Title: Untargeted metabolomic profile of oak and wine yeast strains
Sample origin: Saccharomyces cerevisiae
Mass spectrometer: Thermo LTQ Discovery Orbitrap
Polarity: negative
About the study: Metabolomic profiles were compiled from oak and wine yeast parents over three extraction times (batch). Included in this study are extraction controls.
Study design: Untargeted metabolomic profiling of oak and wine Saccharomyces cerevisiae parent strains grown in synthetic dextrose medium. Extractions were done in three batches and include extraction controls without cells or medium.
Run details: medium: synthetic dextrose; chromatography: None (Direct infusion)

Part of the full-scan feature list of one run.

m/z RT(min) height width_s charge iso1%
72.876 0.25 1.0e5 2 - -
163.982 0.25 9.3e4 6 - -
72.888 0.25 6.5e4 3 - -
293.180 0.25 4.8e4 12 - -
700.142 0.25 4.7e4 13 - -
655.732 0.26 1.9e5 4 3 174
163.951 0.26 8.1e4 3 - -
83.014 0.26 5.6e4 15 - -
72.866 0.26 5.4e4 6 - -
655.970 0.26 3.4e5 4 - -
655.653 0.26 2.8e5 5 - -
168.991 0.26 9.2e4 8 - -
164.001 0.26 7.8e4 4 - -
72.844 0.26 3.9e4 5 - -
129.020 0.26 2.6e4 5 - -
179.056 0.27 7.5e5 14 1 6
359.120 0.27 4.0e5 6 - -
655.680 0.27 3.5e5 4 3 118
655.592 0.27 1.9e5 2 - -
156.991 0.27 1.4e5 6 - -
325.125 0.27 1.3e5 5 - -
217.012 0.27 1.2e5 3 - -
194.947 0.27 1.0e5 8 - -
184.002 0.27 9.4e4 9 - -
326.599 0.27 9.3e4 3 - -
163.933 0.27 9.1e4 8 - -
131.083 0.27 9.0e4 17 - -
397.075 0.27 7.3e4 6 - -
532.997 0.27 6.8e4 5 - -
270.849 0.27 6.7e4 11 - -
244.893 0.27 5.6e4 8 - -
190.882 0.27 5.4e4 14 - -
163.921 0.27 5.4e4 5 - -
163.942 0.27 4.6e4 3 - -
254.968 0.27 4.2e4 7 - -
72.841 0.27 3.1e4 5 - -
72.830 0.27 2.8e4 2 - -
72.826 0.27 2.8e4 3 - -
196.439 0.27 2.8e4 11 - -
655.758 0.28 3.7e5 7 - -
655.505 0.28 1.3e5 5 1 57
352.936 0.28 1.1e5 6 - -
158.970 0.28 9.0e4 11 - -
314.989 0.28 7.9e4 7 - -
655.358 0.28 7.5e4 4 - -
163.987 0.28 6.9e4 3 - -
656.586 0.28 5.6e4 2 - -
72.818 0.28 2.6e4 2 - -
164.035 0.29 8.6e4 15 - -
164.017 0.29 7.6e4 25 - -
164.012 0.29 6.3e4 5 - -
679.563 0.29 5.6e4 2 - -
164.079 0.29 5.4e4 3 - -
571.020 0.29 3.6e4 5 - -
337.054 0.29 2.5e4 6 - -
367.105 0.30 3.8e5 9 1 19
163.928 0.30 7.6e4 3 - -
326.552 0.30 7.2e4 5 - -
655.325 0.30 6.4e4 4 - -
163.888 0.30 4.8e4 3 - -
163.908 0.30 4.1e4 6 - -
326.604 0.30 3.8e4 3 - -
72.851 0.30 3.5e4 2 - -
72.845 0.30 2.6e4 2 - -
326.569 0.31 1.5e5 5 - -
163.965 0.31 8.3e4 7 - -
118.051 0.31 3.6e4 4 - -
395.247 0.31 3.6e4 2 - -
72.932 0.31 3.0e4 3 - -
72.934 0.31 2.7e4 5 - -
655.983 0.32 5.7e5 3 - -
164.003 0.32 1.1e5 4 - -
366.109 0.32 8.6e4 8 - -
656.454 0.32 8.6e4 7 - -
72.925 0.32 2.9e4 3 - -
192.067 0.32 2.3e4 3 - -
656.172 0.33 4.0e5 5 - -
655.933 0.33 3.8e5 4 - -
656.498 0.33 1.3e5 3 - -
164.056 0.33 6.8e4 5 - -
307.084 0.33 5.9e4 8 - -
232.929 0.33 5.2e4 10 - -
656.245 0.34 4.0e5 4 - -
656.090 0.34 3.5e5 6 - -
656.398 0.34 3.5e5 2 - -
164.093 0.34 7.1e4 3 - -
272.838 0.34 6.3e4 15 - -
72.909 0.34 5.9e4 8 - -
656.808 0.34 4.9e4 5 - -
72.937 0.34 4.3e4 6 - -
234.882 0.34 4.1e4 5 - -
72.948 0.34 3.3e4 4 - -
656.036 0.35 4.1e5 8 - -
655.732 0.35 2.3e5 8 - -
655.536 0.35 1.4e5 4 - -
59.050 0.35 1.4e5 9 - -
164.007 0.35 1.2e5 5 - -
272.828 0.35 8.2e4 7 - -
160.949 0.35 8.1e4 10 - -
234.872 0.35 3.0e4 8 - -
326.589 0.35 1.8e5 3 - -
655.402 0.35 1.0e5 6 - -
163.967 0.35 8.6e4 4 - -
154.916 0.35 5.5e4 14 - -
72.864 0.35 5.2e4 13 - -
141.090 0.35 3.1e4 5 - -
655.880 0.36 5.1e5 4 - -
655.784 0.36 2.0e5 2 - -
655.546 0.36 1.8e5 5 - -
655.483 0.36 9.4e4 5 - -
163.916 0.36 8.7e4 2 - -
163.900 0.36 6.0e4 2 - -
72.852 0.36 5.4e4 4 - -
72.845 0.36 3.2e4 4 - -
357.213 0.36 2.8e4 4 - -
238.859 0.37 7.1e4 8 - -
655.507 0.37 7.0e4 5 - -
163.927 0.37 4.1e4 6 - -
163.895 0.37 3.9e4 4 - -
139.017 0.37 3.4e4 3 - -
236.861 0.38 3.1e5 11 - -
656.596 0.38 7.4e4 8 - -
164.047 0.38 6.0e4 9 - -
190.892 0.38 4.3e4 9 - -
374.773 0.38 4.3e4 4 - -
276.854 0.38 3.6e4 3 - -
655.632 0.39 1.0e5 2 - -
72.903 0.39 5.6e4 21 - -
326.547 0.39 3.3e4 3 - -
72.847 0.39 3.1e4 4 - -
655.919 0.39 3.0e5 4 - -
655.671 0.39 2.0e5 7 - -
198.905 0.39 1.6e5 9 - -
163.978 0.39 1.0e5 5 - -
336.817 0.39 8.8e4 7 - -
163.959 0.39 7.4e4 8 - -
72.871 0.39 6.9e4 9 - -
292.827 0.39 3.5e4 6 - -
72.842 0.39 2.3e4 3 - -
157.064 0.40 1.6e5 15 - -
159.007 0.40 1.5e5 8 - -
163.939 0.40 1.0e5 3 - -
163.949 0.40 9.2e4 3 - -
116.960 0.40 8.5e4 10 - -
196.962 0.40 6.8e4 15 - -
320.843 0.40 4.0e4 8 - -
103.040 0.41 5.4e5 11 - -
115.017 0.41 1.3e5 14 - -
220.887 0.41 1.2e5 11 - -
72.878 0.41 8.8e4 3 - -
72.914 0.41 3.7e4 5 - -
138.941 0.41 2.3e4 5 - -
655.992 0.42 4.9e5 3 - -
656.475 0.42 1.1e5 4 - -
164.044 0.42 9.2e4 6 - -
164.004 0.42 7.8e4 6 - -
656.056 0.43 3.0e5 4 - -
163.994 0.43 1.0e5 7 - -
164.075 0.43 5.9e4 10 - -
656.218 0.43 3.2e5 5 - -
656.185 0.43 3.2e5 5 - -
164.077 0.43 8.4e4 3 - -
164.066 0.43 8.4e4 2 - -
72.921 0.43 4.5e4 3 - -
72.909 0.43 4.3e4 3 - -
656.356 0.44 3.6e5 2 - -
656.168 0.44 3.1e5 6 - -
656.643 0.44 1.4e5 3 - -
656.325 0.44 1.4e5 4 - -
72.928 0.44 6.4e4 3 - -
72.923 0.44 5.1e4 3 - -
164.095 0.44 4.6e4 4 - -
72.915 0.44 4.4e4 5 - -
655.969 0.45 4.0e5 3 - -
326.568 0.45 1.9e5 8 - -
164.039 0.45 9.7e4 7 - -
163.988 0.45 8.4e4 6 - -
164.020 0.45 7.9e4 3 - -
72.922 0.45 3.1e4 5 - -
656.127 0.46 5.8e5 5 - -
326.574 0.46 2.1e5 6 - -
164.050 0.46 9.2e4 2 - -
164.061 0.46 7.6e4 3 - -
164.089 0.46 7.5e4 3 - -
785.950 0.46 5.5e4 35 - -
87.328 0.46 3.6e4 27 - -
164.084 0.46 3.3e4 4 - -
101.061 0.46 2.8e4 3 - -
263.150 0.46 2.8e4 3 - -
655.893 0.47 3.0e5 3 - -
395.246 0.47 3.1e4 5 - -
171.139 0.47 3.1e4 5 - -
81.645 0.47 2.2e4 10 - -
655.760 0.47 4.1e5 7 2 106
59.050 0.47 2.3e5 9 - -
163.945 0.47 1.1e5 5 - -
163.908 0.47 6.4e4 7 - -
293.180 0.47 4.0e4 5 - -
655.680 0.48 2.6e5 3 - -
655.466 0.48 2.0e5 4 - -
655.338 0.48 1.3e5 4 - -
163.933 0.48 1.0e5 9 - -
163.919 0.48 6.9e4 3 - -
72.872 0.48 5.3e4 24 - -
72.852 0.48 4.3e4 8 - -
163.961 0.49 1.1e5 4 - -
163.931 0.49 8.8e4 3 - -
72.842 0.49 5.6e4 4 - -
163.852 0.49 4.8e4 5 - -
654.960 0.49 4.5e4 3 - -
72.834 0.49 4.0e4 2 - -
163.862 0.49 3.7e4 3 - -
72.830 0.49 3.3e4 4 - -
72.813 0.49 3.1e4 3 - -
72.815 0.49 2.7e4 2 - -
72.856 0.50 7.9e4 3 - -
163.912 0.50 7.0e4 5 - -
72.840 0.50 5.3e4 4 - -
115.077 0.50 3.4e4 11 - -
655.395 0.51 1.7e5 3 - -
655.362 0.51 1.1e5 4 - -
163.872 0.51 5.9e4 4 - -
163.858 0.51 4.7e4 3 - -
72.826 0.51 3.5e4 4 - -
195.714 0.51 2.9e4 3 - -
72.820 0.51 2.6e4 3 - -
655.546 0.51 2.2e5 4 - -
163.901 0.51 9.3e4 3 - -
72.844 0.51 5.7e4 4 - -
72.832 0.51 4.1e4 5 - -
72.828 0.51 3.4e4 3 - -
163.830 0.51 2.6e4 4 - -
655.272 0.52 9.8e4 3 1 48
72.864 0.52 8.6e4 15 - -
655.187 0.52 7.3e4 4 - -
180.989 0.52 3.6e4 12 - -
72.833 0.52 3.3e4 3 - -
72.853 0.53 8.6e4 4 - -
72.854 0.53 6.9e4 3 - -
163.956 0.53 6.3e4 4 - -
196.442 0.53 2.5e4 4 - -
655.581 0.54 1.9e5 6 - -
72.846 0.54 9.1e4 7 - -
656.193 0.55 4.7e5 3 - -
656.622 0.55 5.2e4 4 - -
656.036 0.55 3.9e5 2 - -
164.030 0.55 8.3e4 3 - -
163.963 0.55 7.8e4 8 - -
72.919 0.55 5.0e4 2 - -
141.090 0.55 4.4e4 10 - -
182.931 0.55 3.8e4 3 - -
655.960 0.56 4.0e5 6 - -
656.067 0.56 3.3e5 3 3 60
656.154 0.56 3.1e5 5 - -
163.992 0.56 6.7e4 3 - -
72.916 0.56 5.1e4 10 - -
164.037 0.56 4.1e4 3 - -
656.306 0.57 2.7e5 4 - -
656.333 0.57 2.1e5 2 - -
656.471 0.57 1.4e5 3 - -
164.076 0.57 6.4e4 3 - -
656.586 0.57 5.8e4 2 - -
72.928 0.57 4.9e4 5 - -
164.092 0.57 4.1e4 2 - -
72.935 0.57 3.9e4 6 - -
419.508 0.57 3.5e4 8 - -
321.185 0.57 3.2e4 5 - -
656.219 0.58 5.1e5 4 - -
326.566 0.58 1.7e5 4 - -
164.049 0.58 7.8e4 6 - -
164.058 0.58 7.5e4 3 - -
81.644 0.58 3.5e4 7 - -
655.679 0.59 3.5e5 3 - -
357.214 0.59 3.7e4 10 - -
337.205 0.59 3.4e4 3 - -
655.615 0.59 1.6e5 4 - -
655.569 0.59 1.4e5 5 - -
655.651 0.59 1.4e5 5 - -
163.952 0.59 1.1e5 4 - -
326.587 0.60 1.7e5 4 - -
163.977 0.60 1.0e5 4 - -
163.936 0.60 7.9e4 3 - -
326.623 0.61 5.3e4 3 - -
94.981 0.61 3.8e4 21 - -
87.328 0.61 3.1e4 8 - -
656.014 0.62 3.9e5 6 - -
164.021 0.62 1.4e5 5 - -
656.360 0.62 1.1e5 3 - -
163.994 0.62 8.9e4 8 - -
655.920 0.63 3.9e5 5 - -
656.042 0.63 3.8e5 2 - -
164.070 0.63 5.6e4 5 - -
72.921 0.63 4.8e4 8 - -
656.087 0.64 4.8e5 2 - -
656.177 0.64 3.6e5 8 - -
656.317 0.64 1.5e5 3 - -
656.574 0.64 9.5e4 2 - -
164.085 0.64 4.9e4 2 - -
72.925 0.64 4.3e4 8 - -
164.036 0.64 9.6e4 4 - -
164.066 0.64 5.2e4 9 - -
141.090 0.64 4.3e4 6 - -
104.044 0.64 3.4e4 6 - -
655.485 0.65 2.9e5 3 - -
163.915 0.65 7.0e4 4 - -
655.635 0.66 2.5e5 4 - -
679.486 0.66 6.6e4 6 - -
163.972 0.67 1.1e5 5 - -
83.014 0.67 3.6e4 12 - -
326.615 0.68 1.7e5 2 - -
163.882 0.68 3.2e4 3 - -
656.335 0.68 1.1e5 3 - -
195.726 0.68 6.4e4 14 - -
326.601 0.69 2.0e5 4 - -
195.717 0.69 3.9e4 7 - -
655.705 0.70 3.7e5 4 2 99
163.927 0.70 1.0e5 2 - -
655.279 0.71 1.2e5 2 - -
72.826 0.71 5.0e4 2 - -
655.118 0.72 5.1e4 4 - -
163.876 0.72 4.0e4 2 - -
